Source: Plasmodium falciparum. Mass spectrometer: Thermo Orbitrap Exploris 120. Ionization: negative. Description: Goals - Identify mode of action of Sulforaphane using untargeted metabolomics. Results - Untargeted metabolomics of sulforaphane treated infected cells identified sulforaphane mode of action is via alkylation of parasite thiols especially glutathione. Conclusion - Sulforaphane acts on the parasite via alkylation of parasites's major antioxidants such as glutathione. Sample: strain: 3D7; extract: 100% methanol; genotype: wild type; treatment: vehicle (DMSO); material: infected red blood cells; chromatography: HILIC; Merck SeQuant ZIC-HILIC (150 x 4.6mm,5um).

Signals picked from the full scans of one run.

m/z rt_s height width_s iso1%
512.685 871 7.2e5 31 6
292.828 872 1.8e6 29 3
451.329 873 9.7e6 85 -
678.501 873 9.5e5 44 -
95.986 878 3.2e6 9 -
94.981 878 2.2e6 16 -
116.960 880 4.6e6 9 -
225.161 885 2.6e6 116 13
94.981 886 2.7e6 6 -
94.981 893 3.0e6 8 -
487.306 895 1.7e6 38 -
515.328 896 8.1e5 26 -
514.324 899 3.2e6 29 -
133.014 899 8.9e5 8 -
89.024 903 1.5e6 17 -
133.014 907 1.1e6 10 -
94.981 908 4.0e6 24 -
191.020 912 7.1e5 6 -
318.858 913 1.1e6 8 -
189.040 913 1.0e6 18 7
89.024 917 1.6e6 8 -
569.265 917 7.1e5 8 32
116.929 918 1.4e6 8 -
189.040 921 1.0e6 5 -
116.929 923 2.0e6 6 -
133.014 924 1.5e6 32 4
194.906 926 3.2e6 24 -
191.020 926 2.9e6 11 6
89.024 926 1.7e6 6 -
96.960 926 1.0e6 4 -
238.892 927 2.2e7 6 0
260.874 927 1.0e6 9 -
478.791 927 8.4e5 6 -
316.869 927 7.4e5 6 5
96.960 929 7.0e5 5 -
116.929 930 2.0e6 12 -
89.024 930 1.5e6 6 -
94.981 932 2.5e6 6 -
89.024 934 1.4e6 4 -
94.981 937 2.8e6 6 -
